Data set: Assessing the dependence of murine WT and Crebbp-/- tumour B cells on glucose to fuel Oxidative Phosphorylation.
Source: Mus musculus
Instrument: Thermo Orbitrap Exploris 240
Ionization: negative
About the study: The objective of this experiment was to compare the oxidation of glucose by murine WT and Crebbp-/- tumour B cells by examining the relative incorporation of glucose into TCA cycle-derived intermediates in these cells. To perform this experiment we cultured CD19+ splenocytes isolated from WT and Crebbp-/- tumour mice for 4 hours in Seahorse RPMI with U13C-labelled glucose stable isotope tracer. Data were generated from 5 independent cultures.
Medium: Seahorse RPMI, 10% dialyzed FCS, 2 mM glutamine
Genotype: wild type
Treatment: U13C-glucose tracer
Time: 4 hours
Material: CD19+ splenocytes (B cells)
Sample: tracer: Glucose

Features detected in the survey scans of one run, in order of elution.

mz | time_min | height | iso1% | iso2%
398.792 | 15.61 | 4.2e5 | - | -
292.828 | 15.61 | 2.5e5 | - | -
320.844 | 15.61 | 2.3e5 | - | -
336.817 | 15.61 | 2.2e5 | - | -
564.720 | 15.61 | 1.7e5 | - | -
496.711 | 15.61 | 1.7e5 | - | -
97.984 | 15.61 | 1.7e5 | - | -
374.773 | 15.61 | 1.6e5 | - | -
458.756 | 15.61 | 1.4e5 | - | -
74.968 | 15.61 | 1.2e5 | - | -
482.735 | 15.61 | 1.2e5 | - | -
436.774 | 15.61 | 1.1e5 | - | -
542.738 | 15.61 | 1.0e5 | - | -
141.974 | 15.61 | 8.2e4 | - | -
642.694 | 15.61 | 7.3e4 | - | -
200.903 | 15.61 | 7.2e4 | - | -
294.826 | 15.61 | 7.2e4 | - | -
156.914 | 15.61 | 7.1e4 | - | -
702.633 | 15.61 | 6.9e4 | - | -
604.674 | 15.61 | 6.9e4 | - | -
504.782 | 15.61 | 6.0e4 | - | -
172.917 | 15.61 | 5.7e4 | - | -
298.862 | 15.61 | 5.6e4 | - | -
322.842 | 15.61 | 5.3e4 | - | -
740.588 | 15.61 | 5.2e4 | - | -
260.906 | 15.61 | 4.9e4 | - | -
472.751 | 15.61 | 4.7e4 | - | -
824.571 | 15.61 | 4.6e4 | - | -
172.926 | 15.61 | 4.6e4 | - | -
460.753 | 15.61 | 4.5e4 | - | -
644.692 | 15.61 | 4.3e4 | - | -
764.632 | 15.61 | 4.2e4 | - | -
620.648 | 15.61 | 4.1e4 | - | -
718.607 | 15.61 | 4.0e4 | - | -
553.729 | 15.61 | 3.6e4 | - | -
606.712 | 15.61 | 3.6e4 | - | -
473.750 | 15.61 | 3.4e4 | - | -
536.730 | 15.61 | 3.4e4 | - | -
603.707 | 15.61 | 3.1e4 | - | -
511.737 | 15.61 | 3.0e4 | - | -
480.738 | 15.62 | 3.9e5 | - | -
414.766 | 15.62 | 2.0e5 | - | -
278.852 | 15.62 | 1.6e5 | - | -
580.694 | 15.62 | 1.5e5 | - | -
420.800 | 15.62 | 1.5e5 | - | -
602.676 | 15.62 | 1.3e5 | - | -
520.730 | 15.62 | 1.2e5 | - | -
618.650 | 15.62 | 8.5e4 | - | -
596.668 | 15.62 | 8.4e4 | - | -
498.709 | 15.62 | 8.2e4 | - | -
664.677 | 15.62 | 8.0e4 | - | -
520.756 | 15.62 | 7.7e4 | - | -
536.704 | 15.62 | 7.6e4 | - | -
582.692 | 15.62 | 6.7e4 | - | -
338.815 | 15.62 | 6.0e4 | - | -
558.712 | 15.62 | 5.7e4 | - | -
526.764 | 15.62 | 5.6e4 | - | -
622.685 | 15.62 | 5.1e4 | 46 | -
862.527 | 15.62 | 5.0e4 | - | -
444.780 | 15.62 | 4.6e4 | - | -
474.730 | 15.62 | 4.5e4 | - | -
658.668 | 15.62 | 4.4e4 | - | -
848.551 | 15.62 | 4.2e4 | - | -
438.772 | 15.62 | 3.9e4 | - | -
512.685 | 15.62 | 3.5e4 | - | -
656.689 | 15.62 | 3.4e4 | 57 | -
598.666 | 15.62 | 3.3e4 | - | -
360.797 | 15.64 | 1.6e5 | - | -
416.764 | 15.64 | 7.9e4 | - | -
680.650 | 15.64 | 6.3e4 | - | -
130.975 | 15.64 | 5.9e4 | - | -
786.614 | 15.64 | 5.4e4 | - | -
376.771 | 15.64 | 5.2e4 | - | -
422.798 | 15.64 | 5.0e4 | - | -
430.740 | 15.64 | 4.5e4 | - | -
561.716 | 15.64 | 4.4e4 | - | -
704.631 | 15.64 | 4.2e4 | - | -
118.964 | 15.64 | 4.1e4 | - | -
266.011 | 15.64 | 3.8e4 | - | -
802.588 | 15.64 | 3.8e4 | - | -
840.545 | 15.64 | 3.7e4 | - | -
864.525 | 15.64 | 3.6e4 | - | -
614.698 | 15.64 | 3.4e4 | - | -
360.836 | 15.64 | 3.3e4 | - | -
780.606 | 15.64 | 3.0e4 | - | -
724.614 | 15.66 | 6.5e4 | - | -
566.718 | 15.66 | 6.0e4 | - | -
538.702 | 15.66 | 3.4e4 | - | -
626.720 | 15.67 | 5.2e4 | - | -
298.877 | 15.70 | 3.9e4 | - | -
254.863 | 15.70 | 3.0e4 | - | -
256.864 | 15.72 | 3.3e4 | - | -
204.913 | 15.74 | 6.1e5 | - | -
442.772 | 15.74 | 3.3e4 | - | -
432.816 | 15.75 | 3.1e5 | - | -
554.754 | 15.75 | 1.0e5 | - | -
115.004 | 15.75 | 5.6e4 | - | -
516.798 | 15.75 | 3.9e4 | - | -
594.747 | 15.75 | 3.9e4 | - | -
379.833 | 15.75 | 3.9e4 | - | -
424.828 | 15.75 | 3.5e4 | - | -
472.808 | 15.77 | 9.6e4 | - | -
434.813 | 15.77 | 3.7e4 | - | -
660.719 | 15.77 | 3.5e4 | - | -
538.780 | 15.79 | 5.2e4 | - | -
310.878 | 15.80 | 3.6e5 | 4 | -
282.903 | 15.80 | 5.6e4 | - | -
426.799 | 15.80 | 5.5e4 | - | -
466.791 | 15.80 | 3.5e4 | - | -
468.793 | 15.80 | 3.2e4 | - | -
162.960 | 15.82 | 2.8e5 | - | -
360.827 | 15.82 | 4.6e4 | - | -
262.904 | 15.82 | 4.4e4 | - | -
296.856 | 15.82 | 3.8e4 | - | -
350.870 | 15.84 | 2.3e5 | - | -
416.842 | 15.84 | 1.5e5 | - | -
261.132 | 15.84 | 5.5e4 | - | -
174.918 | 15.84 | 3.9e4 | - | -
118.051 | 15.84 | 3.6e4 | - | -
409.931 | 15.84 | 3.2e4 | - | -
362.828 | 15.84 | 3.1e4 | - | -
115.004 | 15.85 | 5.5e4 | - | -
456.834 | 15.85 | 5.3e4 | - | -
216.931 | 15.85 | 4.1e4 | - | -
327.985 | 15.87 | 6.3e4 | - | -
240.890 | 15.87 | 6.1e4 | - | -
280.882 | 15.87 | 4.8e4 | - | -
312.876 | 15.87 | 3.1e4 | - | -
386.846 | 15.87 | 2.9e4 | - | -
278.882 | 15.89 | 6.8e4 | - | -
344.853 | 15.89 | 6.4e4 | - | -
393.957 | 15.89 | 4.9e4 | - | -
206.950 | 15.89 | 4.1e4 | - | -
250.919 | 15.89 | 3.3e4 | - | -
346.854 | 15.90 | 3.3e4 | - | -
238.889 | 15.92 | 9.1e4 | - | -
287.993 | 15.93 | 3.6e4 | - | -
410.825 | 15.95 | 4.9e4 | - | -
200.957 | 16.02 | 7.0e4 | - | -
116.929 | 16.05 | 1.4e5 | - | -
195.906 | 16.08 | 5.4e5 | - | -
228.932 | 16.08 | 4.3e5 | - | -
162.960 | 16.08 | 3.8e5 | - | -
117.929 | 16.08 | 2.1e5 | - | -
188.939 | 16.08 | 1.7e5 | - | -
192.911 | 16.08 | 1.6e5 | - | -
334.896 | 16.08 | 1.5e5 | - | -
272.883 | 16.08 | 1.5e5 | - | -
294.904 | 16.08 | 1.5e5 | - | -
400.868 | 16.08 | 1.1e5 | - | -
268.924 | 16.08 | 9.0e4 | - | -
114.934 | 16.08 | 8.0e4 | - | -
118.918 | 16.08 | 5.6e4 | - | -
312.914 | 16.08 | 4.9e4 | - | -
266.929 | 16.08 | 4.6e4 | - | -
91.022 | 16.13 | 4.8e5 | - | -
78.959 | 16.13 | 6.0e4 | - | -
300.917 | 16.15 | 3.4e4 | - | -
162.960 | 16.20 | 2.5e5 | - | -
328.879 | 16.23 | 7.1e4 | - | -
264.908 | 16.23 | 4.5e4 | - | -
316.894 | 16.25 | 3.3e4 | - | -
394.851 | 16.25 | 3.1e4 | - | -
224.916 | 16.30 | 7.2e4 | - | -
94.993 | 16.31 | 4.4e5 | - | -
294.912 | 16.31 | 6.8e4 | - | -
234.945 | 16.31 | 6.0e4 | - | -
246.930 | 16.31 | 5.6e4 | - | -
158.944 | 16.31 | 5.2e4 | - | -
262.907 | 16.33 | 1.2e5 | - | -
192.920 | 16.34 | 3.9e4 | - | -
172.958 | 16.36 | 4.7e5 | - | -
73.030 | 16.36 | 3.8e5 | - | -
162.960 | 16.39 | 2.3e5 | - | -
91.022 | 16.43 | 4.7e5 | - | -
196.936 | 16.44 | 5.3e4 | - | -
258.891 | 16.44 | 3.0e4 | - | -
73.030 | 16.48 | 3.7e5 | - | -
134.986 | 16.48 | 4.1e4 | - | -
91.022 | 16.49 | 4.5e5 | - | -
376.860 | 16.51 | 5.4e4 | - | -
106.041 | 16.53 | 3.3e4 | - | -
222.915 | 16.54 | 1.5e5 | - | -
94.993 | 16.62 | 4.7e5 | - | -
162.960 | 16.62 | 2.0e5 | - | -
180.958 | 16.62 | 8.3e4 | - | -
254.919 | 16.67 | 1.5e5 | - | -
118.952 | 16.71 | 3.4e4 | - | -
162.960 | 16.77 | 1.8e5 | - | -
314.886 | 16.80 | 8.9e4 | - | -
172.958 | 16.84 | 5.0e5 | - | -
194.952 | 16.85 | 1.3e5 | - | -
336.868 | 16.87 | 3.7e4 | - | -
169.098 | 16.89 | 4.1e5 | - | -
94.993 | 16.97 | 4.8e5 | - | -
73.030 | 16.97 | 3.8e5 | - | -
354.878 | 16.97 | 6.7e4 | - | -
332.896 | 16.97 | 4.8e4 | - | -
103.999 | 17.02 | 4.3e4 | - | -
195.906 | 17.04 | 1.8e5 | - | -
